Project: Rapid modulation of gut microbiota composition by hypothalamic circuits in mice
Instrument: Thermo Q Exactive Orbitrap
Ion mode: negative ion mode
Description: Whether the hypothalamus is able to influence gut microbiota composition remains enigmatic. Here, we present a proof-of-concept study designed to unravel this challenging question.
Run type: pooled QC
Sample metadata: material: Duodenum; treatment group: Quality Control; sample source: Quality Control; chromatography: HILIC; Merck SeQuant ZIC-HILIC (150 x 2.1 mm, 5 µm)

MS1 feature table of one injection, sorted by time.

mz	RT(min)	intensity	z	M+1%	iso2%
320.129	9.65	1.1e5	-	-	-
642.349	9.65	1.0e5	-	-	-
133.010	9.65	8.9e4	-	-	-
62.985	9.65	5.7e4	-	-	-
69.009	9.65	4.9e4	-	-	-
168.016	9.65	3.8e4	-	-	-
282.076	9.65	3.6e4	-	-	-
111.021	9.70	3.6e5	-	-	-
150.024	9.70	3.5e5	-	-	-
406.194	9.70	2.9e5	-	-	-
313.053	9.70	2.0e5	-	-	-
357.215	9.70	2.0e5	-	-	-
294.123	9.70	1.6e5	-	-	-
314.172	9.70	1.4e5	-	-	-
512.268	9.70	1.2e5	-	-	-
122.977	9.70	1.1e5	-	-	-
228.983	9.70	9.0e4	-	-	-
286.951	9.70	8.1e4	-	-	-
429.235	9.70	3.9e4	-	-	-
117.057	9.70	3.6e4	-	-	-
150.972	9.70	3.2e4	-	-	-
191.856	9.76	3.5e5	-	-	-
594.241	9.76	3.0e5	-	-	-
219.081	9.76	2.9e5	-	-	-
253.096	9.76	2.2e5	-	-	-
275.054	9.76	1.6e5	-	-	-
359.194	9.76	1.4e5	-	-	-
488.272	9.76	1.2e5	-	-	-
470.262	9.76	1.1e5	-	-	-
463.186	9.76	1.1e5	-	-	-
113.001	9.76	1.0e5	-	-	-
391.085	9.76	8.2e4	-	-	-
100.005	9.76	7.6e4	-	-	-
277.051	9.76	5.8e4	-	-	-
124.985	9.76	4.0e4	-	-	-
330.167	9.81	3.4e5	1	20	-
297.973	9.81	2.2e5	-	-	-
80.966	9.81	2.1e5	-	-	-
212.024	9.81	2.0e5	-	-	-
292.130	9.81	1.7e5	-	-	-
545.293	9.81	1.5e5	-	-	-
341.183	9.81	1.4e5	-	-	-
146.940	9.81	1.2e5	-	-	-
445.230	9.81	8.5e4	-	-	-
158.083	9.81	7.3e4	-	-	-
116.908	9.81	6.2e4	-	-	-
106.024	9.81	5.4e4	-	-	-
255.019	9.81	4.3e4	-	-	-
144.031	9.81	4.3e4	-	-	-
194.989	9.81	3.8e4	-	-	-
182.923	9.81	3.4e4	-	-	-
188.946	9.81	3.0e4	-	-	-
131.036	9.87	4.7e5	-	-	-
149.046	9.87	3.1e5	-	-	-
397.183	9.87	2.7e5	-	-	-
293.049	9.87	2.5e5	-	-	-
269.087	9.87	1.7e5	-	-	-
285.083	9.87	1.3e5	-	-	-
85.030	9.87	1.2e5	-	-	-
387.188	9.87	7.8e4	-	-	-
73.030	9.87	4.5e4	-	-	-
90.988	9.87	4.4e4	-	-	-
236.971	9.87	3.8e4	-	-	-
288.156	9.92	5.6e5	1	17	-
87.009	9.92	5.0e5	-	-	-
529.262	9.92	4.1e5	-	-	-
329.183	9.92	3.0e5	-	-	-
248.054	9.92	2.4e5	-	-	-
401.204	9.92	2.2e5	-	-	-
142.983	9.92	1.8e5	-	-	-
332.182	9.92	1.5e5	-	-	-
165.042	9.92	1.1e5	-	-	-
239.077	9.92	1.0e5	-	-	-
103.005	9.92	9.7e4	-	-	-
174.956	9.92	8.5e4	-	-	-
187.936	9.92	4.5e4	-	-	-
84.944	9.92	3.9e4	-	-	-
133.056	9.92	3.6e4	-	-	-
183.055	9.92	3.5e4	-	-	-
386.204	9.97	2.9e5	-	-	-
316.152	9.97	2.3e5	-	-	-
302.073	9.97	1.8e5	-	-	-
177.041	9.97	9.5e4	-	-	-
324.133	9.97	9.4e4	-	-	-
351.153	9.97	8.3e4	-	-	-
430.231	9.97	6.3e4	-	-	-
362.875	9.97	5.6e4	-	-	-
188.057	9.97	3.8e4	-	-	-
390.870	10.03	3.6e5	1	24	-
179.068	10.03	2.2e5	-	-	-
174.100	10.03	1.4e5	-	-	-
408.881	10.03	1.3e5	1	31	-
141.987	10.03	6.6e4	-	-	-
163.041	10.03	6.0e4	-	-	-
300.157	10.03	5.3e4	-	-	-
222.027	10.03	4.1e4	-	-	-
189.859	10.08	5.4e5	-	-	-
170.998	10.08	4.6e5	-	-	-
152.049	10.08	4.0e5	-	-	-
164.837	10.08	3.2e5	-	-	-
152.987	10.08	1.5e5	-	-	-
133.021	10.08	1.4e5	-	-	-
214.880	10.08	1.4e5	-	-	-
332.125	10.08	1.1e5	-	-	-
158.848	10.08	7.8e4	-	-	-
159.880	10.08	7.1e4	-	-	-
132.031	10.08	6.8e4	-	-	-
360.178	10.08	6.3e4	-	-	-
61.990	10.08	6.0e4	-	-	-
166.834	10.08	3.7e4	-	-	-
240.911	10.08	3.4e4	-	-	-
315.167	10.13	4.9e5	-	-	-
90.981	10.13	4.0e5	-	-	-
233.930	10.13	3.8e5	-	-	-
267.952	10.13	3.1e5	-	-	-
378.163	10.13	2.8e5	-	-	-
186.935	10.13	2.7e5	-	-	-
249.091	10.13	1.9e5	-	-	-
175.943	10.13	1.1e5	-	-	-
191.856	10.13	9.6e4	-	-	-
389.204	10.13	9.0e4	-	-	-
142.945	10.13	7.8e4	-	-	-
90.989	10.13	7.2e4	-	-	-
395.171	10.13	4.9e4	-	-	-
189.941	10.13	4.9e4	-	-	-
137.029	10.13	4.4e4	-	-	-
161.877	10.13	3.7e4	-	-	-
244.985	10.13	3.1e4	-	-	-
164.987	10.18	3.5e5	-	-	-
203.937	10.18	2.3e5	-	-	-
296.981	10.18	2.1e5	-	-	-
133.021	10.18	1.5e5	-	-	-
352.150	10.18	8.9e4	-	-	-
185.948	10.18	8.9e4	-	-	-
129.938	10.18	7.9e4	-	-	-
159.079	10.18	7.4e4	-	-	-
317.010	10.18	6.7e4	-	-	-
400.220	10.18	6.6e4	-	-	-
250.942	10.18	4.9e4	-	-	-
202.930	10.18	4.8e4	-	-	-
256.086	10.18	4.6e4	-	-	-
132.974	10.18	3.9e4	-	-	-
61.975	10.18	1.7e4	-	-	-
120.071	10.24	2.6e5	-	-	-
244.130	10.24	2.1e5	-	-	-
221.903	10.24	2.1e5	-	-	-
114.057	10.24	2.1e5	-	-	-
157.932	10.24	1.3e5	-	-	-
345.178	10.24	8.3e4	-	-	-
435.189	10.24	4.2e4	-	-	-
177.914	10.24	3.6e4	-	-	-
143.953	10.24	3.1e4	-	-	-
287.052	10.29	4.9e5	-	-	-
174.057	10.29	3.5e5	-	-	-
249.942	10.29	3.2e5	-	-	-
318.167	10.29	1.6e5	-	-	-
231.942	10.29	1.0e5	-	-	-
425.181	10.29	4.7e4	-	-	-
332.125	10.34	1.6e5	-	-	-
236.971	10.34	1.1e5	-	-	-
231.920	10.34	9.9e4	-	-	-
94.973	10.34	6.1e4	-	-	-
151.062	10.34	4.6e4	-	-	-
178.052	10.34	4.0e4	-	-	-
81.979	10.34	3.8e4	-	-	-
371.193	10.34	3.4e4	-	-	-
286.912	10.40	3.2e5	-	-	-
98.950	10.40	3.1e5	-	-	-
236.953	10.40	2.9e5	1	17	-
237.950	10.40	2.1e5	-	-	-
444.210	10.40	1.9e5	-	-	-
90.995	10.40	1.9e5	-	-	-
91.015	10.40	1.6e5	-	-	-
188.943	10.40	1.5e5	-	-	-
91.013	10.40	1.3e5	-	-	-
96.961	10.40	1.1e5	-	-	-
88.005	10.40	7.9e4	-	-	-
329.183	10.40	4.8e4	-	-	-
158.992	10.40	3.5e4	-	-	-
207.052	10.45	4.9e5	-	-	-
91.027	10.45	3.7e5	-	-	-
173.094	10.45	3.5e5	-	-	-
293.978	10.45	3.5e5	-	-	-
116.930	10.45	3.0e5	-	-	-
144.925	10.45	2.4e5	-	-	-
188.001	10.45	1.9e5	-	-	-
297.985	10.45	1.6e5	-	-	-
100.934	10.45	1.2e5	-	-	-
125.000	10.45	1.2e5	-	-	-
260.940	10.45	9.4e4	-	-	-
249.922	10.45	8.2e4	-	-	-
354.144	10.45	7.4e4	-	-	-
194.906	10.45	7.1e4	-	-	-
124.956	10.45	6.3e4	-	-	-
126.906	10.45	6.3e4	-	-	-
117.930	10.45	5.0e4	-	-	-
218.104	10.45	4.4e4	-	-	-
212.929	10.45	4.2e4	-	-	-
207.995	10.51	1.2e5	-	-	-
614.317	10.51	6.3e4	-	-	-
373.173	10.51	5.7e4	-	-	-
115.041	10.51	4.9e4	-	-	-
102.021	10.51	4.7e4	-	-	-
138.032	10.51	4.3e4	-	-	-
140.982	10.51	3.9e4	-	-	-
124.042	10.51	3.5e4	-	-	-
158.940	10.51	3.5e4	-	-	-
236.078	10.51	3.2e4	-	-	-
115.016	10.51	3.1e4	-	-	-
256.997	10.56	9.7e4	-	-	-
310.118	10.56	4.8e4	-	-	-
244.130	10.61	3.0e5	-	-	-
274.140	10.61	2.2e5	-	-	-
258.146	10.61	1.8e5	-	-	-
146.083	10.61	1.7e5	-	-	-
277.086	10.61	1.3e5	-	-	-
182.998	10.61	1.1e5	-	-	-
274.091	10.61	9.5e4	-	-	-
192.930	10.61	6.3e4	-	-	-
144.031	10.61	5.8e4	-	-	-
273.942	10.61	5.3e4	-	-	-
68.996	10.66	3.9e5	-	-	-
301.152	10.66	3.4e5	-	-	-
151.027	10.66	3.3e5	1	9	12
248.960	10.66	7.1e4	-	-	-
278.984	10.66	6.8e4	-	-	-
187.073	10.66	6.7e4	-	-	-
157.038	10.66	6.1e4	-	-	-
306.979	10.66	5.9e4	-	-	-
246.927	10.66	4.7e4	-	-	-
155.047	10.66	2.6e4	-	-	-
313.931	10.72	3.8e5	-	-	-
142.983	10.72	1.9e5	-	-	-
232.925	10.72	1.7e5	-	-	-
180.974	10.72	1.5e5	-	-	-
299.919	10.72	7.2e4	-	-	-
190.019	10.72	6.8e4	-	-	-
315.928	10.72	5.9e4	-	-	-
217.992	10.72	5.1e4	-	-	-
121.006	10.72	4.7e4	-	-	-
157.013	10.72	4.6e4	-	-	-
220.968	10.72	2.8e4	-	-	-
174.908	10.77	2.2e5	-	-	-
173.094	10.77	2.0e5	-	-	-
185.094	10.77	1.5e5	-	-	-
248.078	10.77	4.0e4	-	-	-
289.067	10.77	3.8e4	-	-	-
145.951	10.82	1.2e5	-	-	-
196.948	10.82	8.8e4	-	-	-
118.932	10.88	1.2e5	-	-	-
280.908	10.88	8.4e4	-	-	-
90.981	10.93	3.8e5	-	-	-
124.015	10.93	2.9e5	-	-	-
90.986	10.93	7.7e4	-	-	-
194.104	10.93	3.8e4	-	-	-
79.957	10.99	4.7e5	-	-	-
125.006	10.99	3.5e5	-	-	-
191.996	10.99	3.2e5	-	-	-
163.026	10.99	3.0e5	-	-	-
140.037	10.99	5.3e4	-	-	-
375.276	10.99	3.6e4	-	-	-
453.285	11.04	2.8e4	-	-	-
377.086	11.09	5.6e5	-	-	-
91.027	11.09	4.3e5	-	-	-
341.109	11.09	4.2e5	-	-	-
160.062	11.09	4.0e5	-	-	-
130.052	11.09	3.6e5	-	-	-
514.283	11.09	3.1e5	-	-	-
135.972	11.09	8.8e4	-	-	-
181.038	11.09	3.4e4	-	-	-
235.954	11.15	5.1e5	-	-	-
72.009	11.15	3.9e5	-	-	-
187.943	11.15	3.7e5	-	-	-
175.026	11.15	3.7e5	-	-	-
232.932	11.15	3.6e5	1	19	-
304.151	11.15	3.5e5	-	-	-
331.162	11.15	3.3e5	-	-	-
129.977	11.15	2.3e5	-	-	-
274.141	11.15	2.0e5	-	-	-
229.937	11.15	1.7e5	-	-	-
122.066	11.15	1.7e5	-	-	-
203.937	11.15	1.6e5	-	-	-
125.067	11.15	1.5e5	-	-	-
149.047	11.15	1.4e5	-	-	-
307.057	11.15	1.2e5	-	-	-
72.993	11.15	1.2e5	-	-	-
147.031	11.15	1.0e5	-	-	-
232.925	11.15	9.4e4	-	-	-
191.020	11.15	9.4e4	-	-	-
155.000	11.15	8.7e4	-	-	-
164.058	11.15	8.4e4	-	-	-
219.964	11.15	8.3e4	-	-	-
157.977	11.15	7.8e4	-	-	-
220.961	11.15	7.7e4	-	-	-
233.930	11.15	7.1e4	-	-	-
186.935	11.15	7.0e4	-	-	-
84.010	11.15	7.0e4	-	-	-
249.942	11.15	6.9e4	-	-	-
141.987	11.15	6.0e4	-	-	-
115.041	11.15	4.5e4	-	-	-
126.021	11.15	4.5e4	-	-	-
139.005	11.15	4.1e4	-	-	-
144.031	11.15	3.6e4	-	-	-
256.050	11.20	2.4e5	-	-	-
196.029	11.20	2.2e5	-	-	-
302.047	11.20	1.6e5	-	-	-
182.998	11.20	1.6e5	-	-	-
159.067	11.20	5.0e4	-	-	-
143.000	11.20	4.8e4	-	-	-
165.031	11.20	4.5e4	-	-	-
239.078	11.20	4.5e4	-	-	-
200.953	11.20	4.0e4	-	-	-
110.026	11.20	3.4e4	-	-	-
229.000	11.25	1.6e5	-	-	-
273.020	11.30	1.7e5	-	-	-
173.094	11.30	1.4e5	-	-	-
201.008	11.36	2.8e5	-	-	-
267.072	11.36	9.1e4	-	-	-
197.067	11.36	5.2e4	-	-	-
82.947	11.36	3.5e4	-	-	-
178.974	11.41	3.0e5	-	-	-
78.959	11.41	2.8e5	-	-	-
156.992	11.41	1.7e5	-	-	-
66.010	11.41	1.2e5	-	-	-
361.173	11.41	6.5e4	-	-	-
132.869	11.46	4.8e5	-	-	-
254.982	11.46	4.3e5	-	-	-
90.981	11.46	3.6e5	-	-	-
91.028	11.46	3.5e5	-	-	-
134.866	11.46	2.4e5	-	-	-
136.864	11.46	1.1e5	-	-	-
217.992	11.46	1.1e5	-	-	-
126.906	11.46	6.7e4	-	-	-
337.078	11.52	5.5e5	-	-	-
151.057	11.52	4.4e5	-	-	-
71.014	11.52	2.2e5	-	-	-
220.047	11.52	2.2e5	-	-	-
317.010	11.52	1.8e5	-	-	-
296.982	11.52	8.2e4	-	-	-
137.029	11.52	7.9e4	-	-	-
103.005	11.52	5.7e4	-	-	-
390.870	11.52	4.9e4	-	-	-
260.125	11.52	4.1e4	-	-	-
289.067	11.52	2.7e4	-	-	-
193.036	11.57	2.2e5	-	-	-
91.014	11.57	1.6e5	-	-	-
229.004	11.57	1.2e5	-	-	-
96.010	11.57	7.3e4	-	-	-
174.042	11.57	5.7e4	-	-	-
259.012	11.57	5.3e4	-	-	-
192.930	11.57	4.7e4	-	-	-
488.161	11.63	9.5e4	-	-	-
134.050	11.68	3.6e5	-	-	-
396.046	11.68	2.7e5	-	-	-
137.037	11.68	7.0e4	-	-	-
91.027	11.73	3.8e5	-	-	-
414.043	11.73	1.2e5	-	-	-
182.997	11.73	1.1e5	-	-	-
482.030	11.73	8.5e4	-	-	-
144.068	11.73	4.8e4	-	-	-
258.915	11.73	3.7e4	-	-	-
308.099	11.73	2.6e4	-	-	-
724.874	11.79	4.6e5	-	-	-
792.862	11.79	2.9e5	-	-	-
102.958	11.79	1.8e5	-	-	-
127.003	11.79	1.7e5	-	-	-
157.013	11.79	1.2e5	-	-	-
84.991	11.79	8.8e4	-	-	-
104.955	11.79	6.5e4	-	-	-
323.029	11.84	4.3e5	-	-	-
112.981	11.84	2.5e5	-	-	-
250.976	11.84	9.1e4	-	-	-
187.098	11.84	6.1e4	-	-	-
142.998	11.84	3.4e4	-	-	-
203.977	11.89	3.3e5	-	-	-
138.032	11.89	3.9e4	-	-	-
91.022	11.95	6.5e4	-	-	-
267.021	12.00	2.1e5	-	-	-
158.058	12.00	1.4e5	-	-	-
335.009	12.00	7.1e4	-	-	-
208.055	12.00	3.7e4	-	-	-
176.031	12.05	5.7e5	-	-	-
193.036	12.05	2.7e5	-	-	-
74.025	12.05	2.4e5	-	-	-
77.029	12.05	1.7e5	-	-	-
283.078	12.05	1.2e5	-	-	-
66.010	12.05	1.2e5	-	-	-
114.021	12.05	1.2e5	-	-	-
229.005	12.05	9.4e4	-	-	-
90.989	12.05	7.1e4	-	-	-
212.042	12.11	4.6e5	-	-	-
185.023	12.11	2.8e5	-	-	-
131.036	12.11	2.5e5	-	-	-
238.994	12.11	9.2e4	-	-	-
222.019	12.11	9.0e4	-	-	-
239.077	12.11	6.4e4	-	-	-
118.006	12.11	4.7e4	-	-	-
91.097	12.11	3.4e4	-	-	-
155.047	12.11	3.3e4	-	-	-
136.036	12.11	2.9e4	-	-	-
